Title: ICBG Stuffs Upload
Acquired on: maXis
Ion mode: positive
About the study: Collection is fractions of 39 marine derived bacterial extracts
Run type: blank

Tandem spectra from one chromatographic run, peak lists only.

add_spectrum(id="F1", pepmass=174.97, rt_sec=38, mz_array=np.array([174.97, 156.96, 138.95, 124.97, 125.98, 152.95, 88.96, 122.94, 135.98, 97.96, 133.98, 103.94, 132.98, 136.93, 125.25, 134.94, 120.97, 140.95]), intensity_array=np.array([100.0, 54.1, 41.4, 22.9, 21.9, 20.9, 18.8, 17.8, 17.5, 16.4, 15.8, 14.7, 14.7, 14.7, 14.4, 14.4, 14.0, 13.7]))

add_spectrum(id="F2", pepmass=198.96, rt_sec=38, mz_array=np.array([120.95, 134.94, 138.96, 174.97, 138.96, 176.98, 156.97, 158.97, 175.97, 140.97, 116.93, 121.96, 179.97, 54.03, 68.35, 71.87, 87.33, 194.91]), intensity_array=np.array([100.0, 99.3, 93.3, 89.6, 77.8, 70.4, 66.7, 66.7, 60.7, 51.9, 40.7, 40.7, 35.5, 34.1, 34.1, 33.3, 33.3, 33.3]))

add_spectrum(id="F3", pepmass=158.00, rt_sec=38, mz_array=np.array([124.97, 133.98, 142.98, 106.97, 116.93, 88.96, 90.45, 116.97, 115.97, 134.94, 134.48, 125.97, 152.95, 97.96, 134.98, 136.47, 120.94, 116.48]), intensity_array=np.array([100.0, 62.1, 52.2, 31.6, 26.9, 24.9, 24.9, 24.9, 22.9, 22.9, 22.5, 21.3, 21.3, 20.9, 20.6, 20.6, 19.8, 19.0]))

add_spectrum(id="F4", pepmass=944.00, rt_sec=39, mz_array=np.array([943.98, 610.00, 680.38, 797.56, 908.21, 943.87, 771.18, 678.00, 791.62, 672.39, 944.16, 935.51, 757.89, 104.40]), intensity_array=np.array([100.0, 31.1, 28.1, 28.1, 26.7, 26.7, 21.5, 20.0, 18.5, 17.8, 17.0, 11.9, 11.1, 3.7]))

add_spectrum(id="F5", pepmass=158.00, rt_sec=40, mz_array=np.array([133.98, 124.97, 142.98, 134.48, 97.96, 115.97, 134.94, 72.31, 125.47, 116.97, 123.96, 106.96, 107.47, 130.07, 126.91, 88.95, 107.97, 108.52]), intensity_array=np.array([100.0, 77.4, 54.2, 52.8, 52.2, 47.7, 40.7, 33.7, 32.7, 31.2, 30.2, 26.1, 26.1, 25.6, 23.6, 23.1, 20.6, 20.1]))

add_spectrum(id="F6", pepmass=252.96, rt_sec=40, mz_array=np.array([234.95, 198.93, 216.93, 194.91, 252.95, 180.92, 252.97, 236.95, 234.42, 200.77, 48.09, 199.62, 249.74, 92.51, 191.93, 208.93, 168.93, 56.70]), intensity_array=np.array([100.0, 78.3, 43.4, 43.0, 40.7, 32.9, 30.2, 26.4, 22.9, 22.5, 22.1, 22.1, 22.1, 21.7, 21.3, 20.9, 20.5, 19.8]))

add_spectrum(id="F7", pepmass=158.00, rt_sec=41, mz_array=np.array([133.98, 115.97, 97.96, 142.98, 120.94, 89.95, 138.95, 98.47, 134.98, 106.96, 152.95, 104.94, 88.96, 121.94, 124.97, 143.48, 116.93, 117.96]), intensity_array=np.array([100.0, 84.6, 70.4, 61.7, 48.8, 39.5, 38.3, 37.6, 34.0, 32.7, 32.7, 32.1, 30.9, 30.9, 30.9, 30.9, 30.2, 29.6]))

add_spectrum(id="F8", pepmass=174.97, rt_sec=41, mz_array=np.array([174.98, 156.96, 153.97, 124.98, 146.97, 115.97, 120.96, 88.95, 115.32, 148.95, 134.47, 138.95, 116.98, 138.99, 133.98, 139.94, 166.95, 99.74]), intensity_array=np.array([100.0, 37.1, 31.7, 31.2, 30.2, 29.7, 29.7, 28.2, 26.7, 26.2, 24.3, 24.3, 23.8, 23.8, 23.3, 21.3, 21.3, 20.3]))

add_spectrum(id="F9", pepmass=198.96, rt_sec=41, mz_array=np.array([138.95, 174.97, 140.96, 156.96, 134.95, 156.47, 176.98, 92.14, 158.98, 122.95, 139.05, 139.95, 59.14, 157.00, 136.97, 116.94, 124.17, 150.96]), intensity_array=np.array([100.0, 72.0, 59.3, 49.7, 45.0, 40.2, 35.4, 33.3, 29.6, 28.1, 27.0, 26.5, 25.9, 25.9, 25.4, 24.9, 23.8, 23.3]))

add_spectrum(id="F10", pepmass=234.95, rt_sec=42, mz_array=np.array([234.95, 216.94, 183.91, 118.93, 198.93, 199.93, 200.94, 168.93, 174.98, 150.90, 212.94, 141.92, 166.94, 74.14, 142.13, 156.98, 188.23, 208.94]), intensity_array=np.array([100.0, 36.6, 27.2, 24.0, 24.0, 23.2, 23.2, 22.8, 22.8, 21.9, 21.5, 19.9, 19.9, 19.5, 19.1, 19.1, 19.1, 19.1]))

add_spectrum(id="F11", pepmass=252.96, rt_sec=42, mz_array=np.array([234.95, 216.94, 198.93, 180.92, 214.92, 235.95, 200.92, 218.93, 236.94, 199.93, 252.95, 134.95, 99.97, 115.86, 165.99, 89.12, 204.46, 63.32]), intensity_array=np.array([100.0, 43.8, 36.6, 25.7, 23.9, 23.7, 21.9, 20.1, 19.8, 18.3, 18.1, 15.5, 15.0, 14.8, 14.5, 14.2, 14.0, 13.5]))

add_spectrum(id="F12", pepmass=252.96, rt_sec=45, mz_array=np.array([198.93, 234.95, 180.92, 216.94, 182.91, 65.11, 181.97, 227.91, 173.76, 195.41, 191.65, 232.93, 95.60, 75.42, 120.96, 170.02, 183.91, 222.26]), intensity_array=np.array([100.0, 60.7, 32.4, 29.3, 24.8, 22.8, 20.7, 20.3, 20.0, 19.7, 19.0, 18.6, 18.3, 17.6, 17.2, 17.2, 17.2, 17.2]))

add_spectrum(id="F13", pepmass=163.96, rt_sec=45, mz_array=np.array([124.97, 133.98, 69.05, 97.97, 106.96, 87.68, 144.99, 163.97, 144.96, 134.93, 106.48, 114.85, 154.96, 98.00, 122.93, 158.97, 107.08, 116.93]), intensity_array=np.array([100.0, 57.7, 56.7, 56.7, 56.7, 53.6, 52.6, 51.6, 50.5, 45.4, 43.3, 43.3, 43.3, 40.2, 40.2, 40.2, 36.1, 33.0]))

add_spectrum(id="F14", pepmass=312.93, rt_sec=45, mz_array=np.array([276.91, 273.89, 258.90, 296.91, 294.92, 312.92, 278.90, 267.94, 187.90, 180.94, 196.44, 277.92, 241.38, 258.92, 262.91, 245.89, 240.88, 290.37]), intensity_array=np.array([100.0, 40.6, 40.1, 40.1, 36.1, 36.1, 28.2, 27.7, 25.2, 24.8, 24.8, 24.3, 22.8, 22.3, 22.3, 21.8, 20.8, 20.8]))

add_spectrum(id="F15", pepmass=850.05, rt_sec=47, mz_array=np.array([808.01, 185.07, 808.99, 675.98, 326.18, 561.97, 563.98, 337.95, 299.93, 776.63, 260.11, 583.98, 208.97, 495.97, 566.21, 694.01, 411.94, 708.67]), intensity_array=np.array([100.0, 61.3, 45.1, 39.4, 33.1, 33.1, 32.4, 31.7, 30.3, 28.9, 28.2, 27.5, 25.3, 25.3, 25.3, 23.2, 22.5, 22.5]))

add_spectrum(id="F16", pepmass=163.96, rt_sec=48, mz_array=np.array([133.98, 124.98, 138.95, 106.96, 142.98, 97.96, 125.48, 98.46, 72.07, 115.97, 154.96, 97.97, 113.96, 119.88, 64.69, 128.94, 152.97, 124.94]), intensity_array=np.array([100.0, 93.9, 93.1, 92.2, 77.4, 66.1, 54.8, 53.0, 45.2, 45.2, 41.7, 39.1, 36.5, 36.5, 35.6, 35.6, 33.0, 32.2]))

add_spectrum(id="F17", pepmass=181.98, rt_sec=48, mz_array=np.array([124.97, 133.98, 106.96, 134.94, 115.97, 116.93, 88.95, 97.96, 134.48, 97.99, 118.94, 125.47, 163.96, 137.11, 154.50, 113.97, 135.94, 140.96]), intensity_array=np.array([100.0, 76.2, 64.0, 61.4, 50.2, 37.0, 34.9, 33.3, 32.8, 30.2, 29.1, 28.6, 28.6, 27.5, 27.0, 26.5, 25.4, 23.8]))

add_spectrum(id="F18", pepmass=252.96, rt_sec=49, mz_array=np.array([234.95, 198.93, 216.94, 236.95, 218.93, 180.92, 167.91, 165.90, 252.95, 163.96, 200.93, 97.01, 86.03, 211.89, 156.97, 170.92, 120.95, 166.96]), intensity_array=np.array([100.0, 77.3, 42.4, 24.1, 22.4, 20.5, 18.8, 18.5, 17.6, 15.9, 15.9, 15.4, 14.4, 14.4, 14.1, 13.7, 13.4, 13.2]))

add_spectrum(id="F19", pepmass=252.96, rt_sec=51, mz_array=np.array([234.94, 216.94, 198.93, 252.96, 132.91, 208.92, 217.94, 148.97, 128.90, 158.99, 165.91, 138.98, 97.99, 153.98, 169.94, 196.92, 226.76, 153.95]), intensity_array=np.array([100.0, 75.4, 51.7, 45.0, 33.3, 32.5, 29.6, 23.8, 22.5, 22.5, 21.7, 21.3, 20.8, 20.4, 20.0, 20.0, 20.0, 19.6]))

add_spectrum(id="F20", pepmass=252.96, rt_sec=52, mz_array=np.array([234.95, 216.94, 198.93, 234.98, 212.93, 252.95, 156.97, 250.87, 201.08, 138.91, 200.92, 154.30, 208.92, 176.91, 217.94, 94.11, 200.43, 105.49]), intensity_array=np.array([100.0, 76.9, 50.3, 40.1, 30.1, 27.9, 25.0, 19.9, 19.6, 18.6, 18.6, 17.6, 17.6, 16.7, 16.7, 16.3, 16.3, 15.4]))

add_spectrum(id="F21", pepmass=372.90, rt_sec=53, mz_array=np.array([354.89, 251.91, 318.89, 342.25, 225.41, 195.67, 169.91, 309.87, 325.86, 239.38, 318.46, 275.86, 321.86, 46.49, 314.86, 306.87, 355.89, 372.89]), intensity_array=np.array([100.0, 44.2, 44.2, 44.2, 39.1, 38.4, 37.0, 37.0, 37.0, 36.2, 35.5, 34.8, 34.8, 34.1, 32.6, 31.9, 31.2, 31.2]))

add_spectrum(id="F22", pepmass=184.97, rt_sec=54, mz_array=np.array([133.98, 142.98, 115.97, 88.95, 124.98, 106.97, 174.97, 116.96, 108.96, 125.48, 163.96, 138.96, 90.95, 154.96, 173.06, 95.09, 125.97, 105.77]), intensity_array=np.array([100.0, 76.6, 61.0, 53.2, 46.8, 42.9, 36.6, 30.7, 29.3, 29.3, 29.3, 28.3, 27.8, 27.3, 26.8, 26.3, 25.9, 25.4]))

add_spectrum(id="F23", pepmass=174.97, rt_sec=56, mz_array=np.array([156.96, 138.96, 113.93, 55.79, 88.95, 139.95, 133.98, 158.99, 174.97, 122.29, 136.95, 57.17, 104.58, 133.96, 142.99, 158.97, 90.33, 116.93]), intensity_array=np.array([100.0, 85.6, 66.4, 56.7, 56.7, 53.9, 52.9, 52.9, 52.9, 50.0, 49.0, 48.1, 46.1, 46.1, 46.1, 45.2, 43.3, 42.3]))

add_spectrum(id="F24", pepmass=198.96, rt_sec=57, mz_array=np.array([156.96, 174.98, 138.95, 122.95, 158.97, 61.09, 85.59, 66.37, 97.00, 101.88, 120.95, 175.98, 177.00, 108.88, 133.90, 159.98, 149.44, 157.96]), intensity_array=np.array([100.0, 56.9, 54.3, 45.2, 37.4, 23.9, 21.7, 20.9, 20.9, 20.9, 20.9, 20.0, 19.6, 18.7, 18.7, 18.7, 18.3, 18.3]))

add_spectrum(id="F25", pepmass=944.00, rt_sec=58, mz_array=np.array([944.00, 726.73, 392.38, 312.44, 795.64, 507.99, 377.95, 811.31, 826.61, 902.03, 928.26, 941.48, 301.08, 826.28, 633.68, 606.75, 377.39, 890.62]), intensity_array=np.array([100.0, 54.2, 34.9, 31.8, 31.8, 30.2, 29.5, 29.5, 27.9, 27.1, 25.6, 25.6, 24.8, 22.5, 21.7, 18.6, 15.5, 14.7]))

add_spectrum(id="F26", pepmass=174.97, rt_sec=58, mz_array=np.array([156.96, 174.97, 138.96, 158.97, 172.97, 97.96, 108.09, 134.94, 80.23, 121.94, 122.95, 134.98, 153.26, 163.96, 134.48, 64.16, 142.98, 148.95]), intensity_array=np.array([100.0, 85.1, 81.0, 44.6, 43.8, 39.7, 39.7, 38.8, 38.0, 38.0, 38.0, 38.0, 38.0, 37.2, 36.4, 35.5, 34.7, 34.7]))

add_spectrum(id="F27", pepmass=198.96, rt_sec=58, mz_array=np.array([138.95, 174.97, 156.96, 140.96, 134.94, 103.14, 138.97, 120.95, 116.93, 152.95, 158.97, 52.02, 122.95, 79.42, 139.95, 157.85, 175.97, 117.93]), intensity_array=np.array([100.0, 99.5, 94.3, 47.7, 47.1, 35.2, 34.2, 29.5, 29.0, 28.5, 28.5, 27.5, 26.4, 25.4, 25.4, 24.9, 23.8, 23.3]))

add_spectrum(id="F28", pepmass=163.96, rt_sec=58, mz_array=np.array([133.98, 142.98, 97.96, 116.47, 107.46, 115.97, 163.97, 134.98, 116.97, 140.95, 68.55, 106.97, 120.08, 134.94, 124.97, 145.96, 116.93, 120.95]), intensity_array=np.array([100.0, 58.5, 35.4, 33.2, 30.9, 30.9, 29.8, 29.3, 26.5, 26.5, 25.4, 24.9, 24.9, 24.3, 23.8, 23.8, 23.2, 22.7]))

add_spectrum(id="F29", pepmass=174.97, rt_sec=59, mz_array=np.array([138.95, 156.96, 174.97, 158.96, 120.94, 133.98, 163.96, 137.45, 170.97, 139.95, 88.95, 140.96, 116.93, 122.95, 124.98, 134.12, 145.96, 148.04]), intensity_array=np.array([100.0, 95.0, 84.2, 35.7, 25.1, 19.9, 18.9, 18.6, 18.6, 18.3, 17.7, 17.4, 14.9, 14.9, 14.9, 14.9, 14.9, 14.6]))

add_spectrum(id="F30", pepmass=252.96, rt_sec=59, mz_array=np.array([198.93, 234.95, 216.93, 248.94, 198.96, 208.93, 217.94, 199.96, 200.93, 142.97, 217.96, 87.95, 174.98, 235.94, 103.36, 198.42, 252.95, 144.11]), intensity_array=np.array([100.0, 79.3, 51.0, 48.6, 44.2, 40.4, 39.9, 38.5, 34.1, 32.2, 30.3, 28.4, 28.4, 26.0, 25.5, 25.5, 25.5, 25.0]))

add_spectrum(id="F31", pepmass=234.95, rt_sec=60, mz_array=np.array([234.95, 216.94, 198.93, 147.49, 134.95, 138.58, 189.04, 183.91, 230.93, 138.99, 144.46, 165.93, 158.92, 192.94, 177.40, 184.95, 51.09, 92.43]), intensity_array=np.array([100.0, 46.8, 40.4, 37.2, 35.9, 35.9, 34.6, 34.0, 34.0, 32.1, 31.4, 31.4, 30.8, 30.1, 28.9, 28.9, 28.2, 28.2]))

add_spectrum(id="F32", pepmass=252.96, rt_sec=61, mz_array=np.array([234.95, 216.94, 198.93, 199.93, 180.92, 236.95, 101.01, 191.95, 198.43, 218.94, 140.91, 150.96, 149.09, 156.98, 101.12, 138.94, 137.96, 208.93]), intensity_array=np.array([100.0, 66.8, 52.7, 39.7, 32.1, 30.2, 27.1, 27.1, 23.7, 22.9, 21.8, 21.4, 21.0, 21.0, 20.6, 20.6, 20.2, 20.2]))

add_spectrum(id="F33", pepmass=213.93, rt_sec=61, mz_array=np.array([133.98, 124.97, 134.98, 106.97, 172.97, 115.97, 165.43, 116.97, 139.95, 164.46, 170.40, 137.45, 143.95, 144.04, 116.93, 196.90, 46.96, 107.46]), intensity_array=np.array([100.0, 90.8, 45.6, 33.2, 31.8, 28.1, 25.8, 25.3, 25.3, 25.3, 24.9, 24.0, 24.0, 24.0, 23.5, 23.0, 22.6, 22.1]))

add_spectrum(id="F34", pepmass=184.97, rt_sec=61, mz_array=np.array([133.98, 124.98, 142.99, 156.96, 116.47, 143.48, 115.97, 137.94, 112.79, 152.95, 138.97, 97.96, 118.94, 134.94, 154.97, 84.97, 97.99, 120.95]), intensity_array=np.array([100.0, 65.8, 59.4, 51.6, 43.2, 39.4, 36.8, 35.5, 34.2, 33.5, 31.6, 31.0, 31.0, 30.3, 30.3, 29.0, 28.4, 28.4]))

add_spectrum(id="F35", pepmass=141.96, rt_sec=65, mz_array=np.array([103.27, 60.06]), intensity_array=np.array([100.0, 41.7]))

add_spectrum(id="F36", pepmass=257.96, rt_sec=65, mz_array=np.array([198.93, 216.92, 236.95, 234.94, 218.94, 68.87, 142.98, 53.10, 252.97, 237.95, 133.98, 208.94, 193.96, 184.92, 199.42, 202.95, 215.12, 160.98]), intensity_array=np.array([100.0, 100.0, 95.0, 67.2, 63.9, 48.7, 47.1, 45.4, 44.5, 43.7, 38.6, 37.8, 36.1, 35.3, 34.4, 34.4, 34.4, 33.6]))

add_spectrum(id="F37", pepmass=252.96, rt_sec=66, mz_array=np.array([234.95, 216.94, 198.93, 180.92, 236.94, 181.91, 235.98, 203.91, 79.11, 194.92, 116.94, 252.97, 213.92, 120.96, 50.01, 199.05, 200.93, 50.57]), intensity_array=np.array([100.0, 51.9, 50.4, 22.5, 22.2, 20.2, 19.4, 18.8, 17.1, 16.0, 15.4, 15.4, 15.1, 14.8, 14.5, 14.5, 14.5, 14.2]))

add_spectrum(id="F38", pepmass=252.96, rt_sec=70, mz_array=np.array([216.94, 234.95, 208.93, 198.93, 180.92, 199.93, 87.52, 50.50, 146.85, 252.97, 155.97, 191.91, 142.90, 234.82, 155.40, 221.92, 173.15, 204.92]), intensity_array=np.array([100.0, 89.2, 38.1, 33.1, 16.3, 15.8, 15.3, 14.5, 14.3, 14.3, 14.0, 14.0, 13.5, 13.3, 13.0, 12.5, 12.3, 12.3]))

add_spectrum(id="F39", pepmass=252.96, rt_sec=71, mz_array=np.array([198.93, 234.95, 216.94, 235.94, 236.94, 208.93, 180.92, 172.97, 146.46, 239.93, 194.00, 57.95, 186.94, 200.92, 169.95, 86.39, 163.91, 233.92]), intensity_array=np.array([100.0, 70.7, 64.6, 56.0, 42.5, 41.0, 39.5, 24.4, 22.6, 22.6, 21.8, 21.4, 21.1, 19.9, 19.5, 19.2, 19.2, 19.2]))

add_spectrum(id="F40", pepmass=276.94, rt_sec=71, mz_array=np.array([198.93, 236.95, 235.95, 134.94, 216.94, 252.96, 147.12, 159.96, 169.93, 234.95, 190.08, 162.93, 152.96, 121.28, 237.12, 69.46, 153.95, 174.98]), intensity_array=np.array([100.0, 60.2, 55.6, 51.9, 48.9, 48.9, 39.8, 39.8, 39.8, 39.8, 36.8, 36.1, 34.6, 33.1, 33.1, 32.3, 32.3, 31.6]))

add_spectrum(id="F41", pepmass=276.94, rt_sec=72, mz_array=np.array([234.95, 162.95, 198.94, 252.96, 188.88, 208.93, 212.93, 214.93, 212.91, 232.92, 236.95, 166.90, 199.93, 181.92, 216.94, 137.05, 181.97, 180.95]), intensity_array=np.array([100.0, 61.1, 58.0, 44.3, 42.0, 41.2, 40.5, 37.4, 36.6, 36.6, 36.6, 35.1, 35.1, 34.4, 34.4, 32.8, 32.8, 32.1]))

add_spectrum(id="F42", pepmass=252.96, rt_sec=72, mz_array=np.array([234.95, 198.93, 216.93, 218.94, 180.92, 145.67, 216.98, 239.42, 213.93, 217.94, 236.94, 191.95, 71.82, 115.43, 235.95, 52.94, 218.98, 89.42]), intensity_array=np.array([100.0, 60.4, 37.7, 27.3, 22.9, 18.5, 16.8, 16.5, 16.0, 15.4, 15.4, 15.1, 14.3, 14.1, 13.8, 13.5, 13.5, 13.0]))

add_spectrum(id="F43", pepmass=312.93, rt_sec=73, mz_array=np.array([294.91, 276.91, 246.90, 278.91, 312.94, 183.28, 196.91, 217.40, 72.42, 296.94, 210.89, 180.88, 183.93, 225.87, 51.95, 195.06, 293.88, 259.42]), intensity_array=np.array([100.0, 89.6, 38.2, 37.7, 36.6, 29.8, 29.8, 27.8, 27.2, 26.7, 25.1, 24.6, 24.6, 24.6, 23.6, 23.6, 23.6, 22.5]))

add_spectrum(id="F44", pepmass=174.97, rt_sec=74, mz_array=np.array([138.95, 156.96, 174.97, 139.95, 134.94, 122.93, 55.11, 142.99, 133.98, 127.94, 136.98, 106.96, 136.93, 164.47, 140.96, 46.72, 106.99, 96.35]), intensity_array=np.array([100.0, 80.4, 76.7, 62.6, 57.7, 56.4, 41.1, 37.4, 35.6, 35.0, 35.0, 33.7, 33.1, 33.1, 32.5, 31.9, 30.7, 30.1]))

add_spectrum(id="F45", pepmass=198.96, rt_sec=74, mz_array=np.array([174.97, 138.96, 156.96, 157.96, 138.95, 158.97, 176.98, 122.95, 120.47, 95.62, 61.99, 134.94, 76.66, 192.98, 120.95, 115.98, 116.93, 130.98]), intensity_array=np.array([100.0, 98.1, 80.6, 59.7, 55.0, 37.0, 36.5, 28.4, 26.5, 26.1, 23.7, 23.7, 21.8, 21.8, 21.3, 20.4, 20.4, 20.4]))

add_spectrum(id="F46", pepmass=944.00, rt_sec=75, mz_array=np.array([943.99, 715.10, 732.68, 915.75, 442.99, 339.48, 694.57, 444.49, 330.48, 545.98, 782.11, 756.75, 568.53, 944.13, 98.18, 778.56, 922.01, 553.31]), intensity_array=np.array([100.0, 34.3, 34.3, 33.1, 29.5, 25.9, 24.1, 22.3, 21.7, 19.9, 19.9, 16.9, 15.7, 15.7, 15.1, 15.1, 13.9, 11.4]))

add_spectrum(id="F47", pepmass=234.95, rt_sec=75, mz_array=np.array([216.94, 234.95, 198.93, 127.94, 182.93, 199.70, 57.29, 208.94, 209.43, 146.57, 212.92, 120.96, 141.14, 214.95, 183.78, 109.86, 180.93, 145.06]), intensity_array=np.array([100.0, 93.4, 80.2, 62.6, 58.3, 58.3, 57.1, 57.1, 57.1, 53.9, 51.7, 50.5, 50.5, 48.3, 47.2, 46.1, 46.1, 45.0]))

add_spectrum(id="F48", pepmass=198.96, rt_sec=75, mz_array=np.array([156.96, 138.95, 158.97, 176.98, 174.97, 122.94, 140.96, 175.97, 120.95, 100.20, 89.36, 175.01, 66.60, 192.97, 54.41, 154.99, 139.95, 159.70]), intensity_array=np.array([100.0, 97.6, 84.1, 60.4, 58.5, 56.7, 55.5, 53.7, 38.4, 37.8, 35.4, 34.2, 32.3, 30.5, 29.3, 28.7, 28.1, 28.1]))

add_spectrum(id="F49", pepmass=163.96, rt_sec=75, mz_array=np.array([133.98, 115.97, 88.95, 124.97, 52.01, 106.96, 125.99, 125.48, 138.73, 70.54, 48.19, 134.48, 156.96, 134.98, 116.94, 138.95, 134.94, 125.28]), intensity_array=np.array([100.0, 50.0, 32.6, 30.4, 28.3, 27.7, 26.6, 25.5, 25.5, 23.9, 22.3, 21.7, 21.7, 21.2, 19.6, 14.7, 12.5, 10.9]))

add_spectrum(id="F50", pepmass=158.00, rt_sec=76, mz_array=np.array([133.98, 142.98, 134.98, 115.97, 125.97, 116.93, 88.96, 107.47, 106.96, 134.48, 135.98, 138.93, 135.48, 97.96, 134.94, 138.96, 79.79, 152.95]), intensity_array=np.array([100.0, 43.7, 41.0, 37.7, 36.6, 36.1, 34.4, 34.4, 33.3, 32.8, 31.2, 31.2, 30.6, 27.3, 26.2, 22.4, 20.8, 20.8]))

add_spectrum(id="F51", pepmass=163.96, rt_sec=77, mz_array=np.array([133.98, 115.97, 124.97, 125.98, 106.96, 116.97, 121.09, 103.46, 110.07, 163.96, 116.93, 142.97, 148.94, 114.70, 88.95, 149.92, 121.03, 53.63]), intensity_array=np.array([100.0, 40.1, 34.2, 34.2, 32.6, 32.1, 31.5, 28.3, 27.3, 27.3, 26.7, 25.7, 22.5, 21.9, 20.8, 20.8, 20.3, 19.3]))

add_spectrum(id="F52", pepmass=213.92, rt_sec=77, mz_array=np.array([133.98, 134.98, 142.98, 135.49, 155.99, 143.98, 106.97, 124.98, 139.23, 61.14, 152.95, 115.96, 120.93, 195.91, 132.95, 109.01, 137.44, 120.95]), intensity_array=np.array([100.0, 27.9, 27.0, 24.8, 24.8, 24.3, 23.9, 23.9, 23.4, 23.0, 23.0, 22.1, 21.2, 21.2, 20.7, 20.3, 20.3, 19.8]))

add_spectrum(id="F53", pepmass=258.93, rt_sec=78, mz_array=np.array([198.92, 200.92, 236.98, 124.98, 133.10, 178.95, 242.95, 173.42, 235.00, 179.99, 236.92, 216.93, 194.91, 105.22, 248.95, 252.94, 235.95, 144.00]), intensity_array=np.array([100.0, 42.9, 36.2, 33.3, 31.1, 31.1, 31.1, 29.9, 29.9, 29.4, 28.8, 27.7, 27.1, 26.6, 26.6, 26.6, 26.0, 25.4]))

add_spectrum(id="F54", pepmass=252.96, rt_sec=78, mz_array=np.array([234.95, 216.94, 198.93, 252.96, 236.95, 200.92, 180.92, 218.94, 82.24, 174.98, 208.93, 199.93, 240.93, 168.92, 247.12, 97.96, 88.23, 163.96]), intensity_array=np.array([100.0, 83.9, 41.0, 30.2, 29.9, 23.8, 22.2, 21.0, 18.5, 18.5, 17.6, 17.0, 17.0, 16.7, 16.1, 15.7, 15.1, 15.1]))

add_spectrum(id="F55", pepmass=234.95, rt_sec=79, mz_array=np.array([186.93, 200.93, 198.93, 234.94, 143.49, 173.94, 196.93, 204.43, 130.91, 194.46, 166.95, 176.97, 185.08, 218.93, 156.98, 158.53, 209.96, 224.92]), intensity_array=np.array([100.0, 73.8, 60.2, 59.2, 57.3, 57.3, 56.3, 55.3, 51.5, 49.5, 48.5, 48.5, 48.5, 48.5, 46.6, 46.6, 46.6, 46.6]))

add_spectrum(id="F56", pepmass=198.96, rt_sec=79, mz_array=np.array([156.97, 174.97, 157.96, 175.97, 106.99, 116.93, 120.95, 198.93, 140.97, 96.73, 119.55, 122.95, 166.96, 150.95, 159.97, 158.97, 93.90, 152.96]), intensity_array=np.array([100.0, 62.6, 31.2, 28.4, 27.0, 26.6, 23.5, 19.7, 19.0, 18.7, 17.7, 17.7, 17.7, 17.0, 16.3, 15.9, 15.6, 15.2]))

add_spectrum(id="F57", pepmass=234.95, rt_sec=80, mz_array=np.array([234.95, 198.93, 178.92, 208.93, 218.94, 216.93, 180.92, 132.90, 165.94, 185.46, 214.91, 69.27, 168.97, 173.93, 184.94, 146.99, 174.98, 104.96]), intensity_array=np.array([100.0, 53.3, 50.5, 46.7, 46.1, 33.0, 32.4, 29.7, 29.7, 29.1, 28.0, 27.5, 26.9, 26.9, 26.9, 25.8, 25.8, 25.3]))

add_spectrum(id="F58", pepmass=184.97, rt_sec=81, mz_array=np.array([133.98, 124.97, 106.96, 142.98, 134.94, 134.47, 115.97, 184.97, 127.95, 140.95, 111.96, 156.97, 72.34, 98.97, 48.58, 100.93, 180.91, 104.98]), intensity_array=np.array([100.0, 68.2, 33.4, 31.5, 29.9, 22.1, 19.2, 18.5, 18.2, 18.2, 17.9, 17.5, 16.9, 16.9, 16.6, 16.2, 16.2, 15.6]))

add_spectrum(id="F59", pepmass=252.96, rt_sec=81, mz_array=np.array([234.95, 198.93, 180.92, 216.94, 199.93, 141.72, 235.00, 200.93, 62.03, 134.94, 231.92, 118.58, 180.59, 196.93, 235.95, 95.36, 168.92, 206.04]), intensity_array=np.array([100.0, 75.7, 58.3, 50.4, 36.7, 26.1, 25.7, 25.2, 24.3, 23.9, 22.9, 21.6, 21.6, 21.6, 21.6, 20.6, 20.6, 20.2]))

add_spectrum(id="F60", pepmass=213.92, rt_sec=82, mz_array=np.array([124.98, 138.97, 97.96, 120.97, 126.12, 138.91, 152.95, 204.73, 98.46, 163.96, 97.82, 133.98, 136.95, 143.48, 175.94, 170.97, 111.96, 156.98]), intensity_array=np.array([100.0, 82.8, 65.7, 59.6, 59.6, 58.6, 58.6, 58.6, 57.6, 55.6, 52.5, 52.5, 52.5, 50.5, 50.5, 49.5, 48.5, 48.5]))

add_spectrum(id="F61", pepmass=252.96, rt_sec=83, mz_array=np.array([234.95, 198.93, 216.93, 180.93, 252.96, 200.92, 194.93, 164.92, 236.96, 235.95, 76.19, 163.90, 248.94, 250.86, 164.10, 217.43, 84.74, 199.94]), intensity_array=np.array([100.0, 46.6, 46.0, 32.8, 26.1, 24.2, 21.2, 20.3, 19.3, 19.0, 18.1, 17.8, 17.8, 16.6, 16.3, 16.3, 16.0, 16.0]))

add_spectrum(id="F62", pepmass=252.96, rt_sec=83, mz_array=np.array([234.95, 198.93, 216.94, 252.96, 235.95, 180.92, 207.99, 201.95, 231.43, 119.29, 174.70, 124.20, 174.99, 99.04, 213.93, 97.99, 186.94, 236.95]), intensity_array=np.array([100.0, 60.6, 57.4, 25.7, 23.0, 20.7, 18.1, 16.9, 16.3, 16.0, 16.0, 15.7, 15.5, 15.2, 15.2, 14.9, 14.9, 14.9]))

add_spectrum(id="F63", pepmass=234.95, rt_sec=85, mz_array=np.array([198.93, 234.95, 216.94, 180.92, 218.95, 199.93, 195.92, 194.91, 103.89, 152.83, 116.93, 77.21, 164.55, 129.96, 191.94, 204.43, 217.94, 134.29]), intensity_array=np.array([100.0, 95.4, 41.1, 38.9, 36.0, 33.7, 32.6, 30.9, 30.3, 30.3, 29.7, 29.2, 28.6, 28.0, 27.4, 27.4, 27.4, 26.9]))

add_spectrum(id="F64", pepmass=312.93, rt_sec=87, mz_array=np.array([294.92, 258.90, 260.89, 276.91, 170.96, 312.92, 224.89, 134.97, 51.75, 173.91, 268.90, 225.07, 295.36, 62.90, 272.88, 251.91, 252.90, 143.12]), intensity_array=np.array([100.0, 52.9, 34.4, 34.4, 27.5, 27.0, 26.5, 24.3, 23.8, 23.8, 23.3, 22.8, 22.2, 21.7, 21.7, 20.6, 20.6, 20.1]))

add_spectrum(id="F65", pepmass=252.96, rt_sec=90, mz_array=np.array([198.93, 234.95, 216.94, 180.92, 236.95, 239.42, 243.43, 235.97, 183.43, 252.96, 126.76, 167.91, 230.93, 235.95, 168.92, 218.94, 65.48, 236.97]), intensity_array=np.array([100.0, 79.8, 53.7, 52.2, 28.1, 28.1, 27.6, 27.1, 26.1, 26.1, 25.6, 25.1, 25.1, 25.1, 24.6, 24.6, 24.1, 24.1]))

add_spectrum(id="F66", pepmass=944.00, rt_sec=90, mz_array=np.array([943.99, 402.68, 566.01, 498.48, 507.49, 785.23, 841.52, 546.95, 785.66, 944.13, 155.26, 944.18, 662.01, 780.69, 816.50, 737.76, 762.68, 929.57]), intensity_array=np.array([100.0, 30.5, 26.6, 25.4, 25.4, 23.7, 22.0, 20.9, 20.3, 18.6, 16.9, 15.8, 14.7, 14.7, 14.7, 13.6, 11.9, 11.9]))

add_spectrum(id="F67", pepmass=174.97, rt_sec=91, mz_array=np.array([174.97, 138.95, 156.96, 133.98, 140.96, 46.41, 146.93, 107.46, 54.32, 142.98, 158.97, 80.26, 94.95, 121.96, 59.87, 124.97, 97.96, 114.77]), intensity_array=np.array([100.0, 83.0, 36.2, 35.5, 32.1, 24.9, 24.1, 23.8, 23.0, 22.3, 20.0, 18.9, 18.9, 17.7, 17.4, 17.4, 17.0, 17.0]))

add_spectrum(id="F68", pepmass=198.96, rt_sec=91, mz_array=np.array([156.96, 138.95, 174.98, 120.96, 122.95, 158.97, 86.90, 121.96, 149.95, 159.00, 159.97, 152.95, 194.91, 176.99, 48.18, 100.58, 150.97, 97.10]), intensity_array=np.array([100.0, 85.5, 82.3, 73.4, 70.2, 63.7, 45.2, 43.6, 42.7, 42.7, 42.7, 40.3, 40.3, 39.5, 38.7, 38.7, 36.3, 35.5]))

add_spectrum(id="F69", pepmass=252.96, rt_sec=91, mz_array=np.array([198.92, 234.95, 216.94, 252.95, 200.93, 165.90, 180.92, 235.95, 198.42, 112.99, 230.93, 130.44, 147.91, 131.97, 65.31, 194.91, 202.89, 133.81]), intensity_array=np.array([100.0, 99.0, 74.0, 58.2, 41.4, 40.9, 40.4, 34.1, 32.2, 31.2, 29.8, 28.4, 26.9, 26.0, 25.5, 25.5, 25.5, 24.5]))

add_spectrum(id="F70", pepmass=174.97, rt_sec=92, mz_array=np.array([174.97, 156.96, 138.96, 140.96, 139.95, 122.95, 134.48, 72.13, 116.94, 143.00, 164.96, 127.44, 140.94, 142.98, 172.97, 120.93, 120.96, 97.96]), intensity_array=np.array([100.0, 80.9, 56.9, 50.5, 42.0, 39.4, 34.6, 29.2, 27.1, 27.1, 26.6, 25.5, 25.0, 25.0, 25.0, 24.5, 24.5, 23.9]))

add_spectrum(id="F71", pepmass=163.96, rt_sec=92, mz_array=np.array([133.98, 97.96, 124.97, 146.95, 142.99, 134.94, 115.97, 88.95, 106.96, 67.43, 135.97, 116.97, 125.98, 138.93, 149.96, 135.99, 137.84, 136.06]), intensity_array=np.array([100.0, 70.1, 63.0, 44.6, 39.5, 34.4, 33.8, 31.8, 31.8, 30.6, 30.6, 28.0, 28.0, 28.0, 26.1, 14.6, 14.0, 11.5]))

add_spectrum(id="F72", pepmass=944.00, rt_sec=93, mz_array=np.array([943.99, 944.10, 274.94, 697.74, 625.73, 766.97, 901.97, 784.66, 823.55, 944.25, 833.66]), intensity_array=np.array([100.0, 39.7, 34.9, 28.8, 24.7, 24.7, 23.3, 18.5, 18.5, 15.8, 15.1]))

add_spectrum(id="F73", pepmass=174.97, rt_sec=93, mz_array=np.array([174.97, 156.96, 140.96, 138.96, 158.97, 90.86, 115.97, 49.62, 116.94, 92.26, 100.36, 116.97, 123.68, 134.94, 116.47, 133.98, 143.98, 118.93]), intensity_array=np.array([100.0, 77.8, 34.6, 33.3, 25.1, 23.5, 23.5, 21.8, 21.8, 21.4, 21.4, 21.0, 20.2, 20.2, 19.8, 18.9, 18.1, 17.7]))

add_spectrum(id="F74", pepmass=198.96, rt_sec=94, mz_array=np.array([174.97, 140.96, 138.95, 134.94, 120.95, 156.97, 158.97, 123.16, 176.99, 116.94, 111.01, 48.46, 144.94, 138.97, 143.06, 116.65, 163.48, 114.95]), intensity_array=np.array([100.0, 78.3, 51.9, 44.7, 41.3, 38.7, 27.7, 24.7, 24.3, 23.0, 22.1, 21.7, 21.7, 21.3, 20.8, 19.6, 19.6, 19.2]))
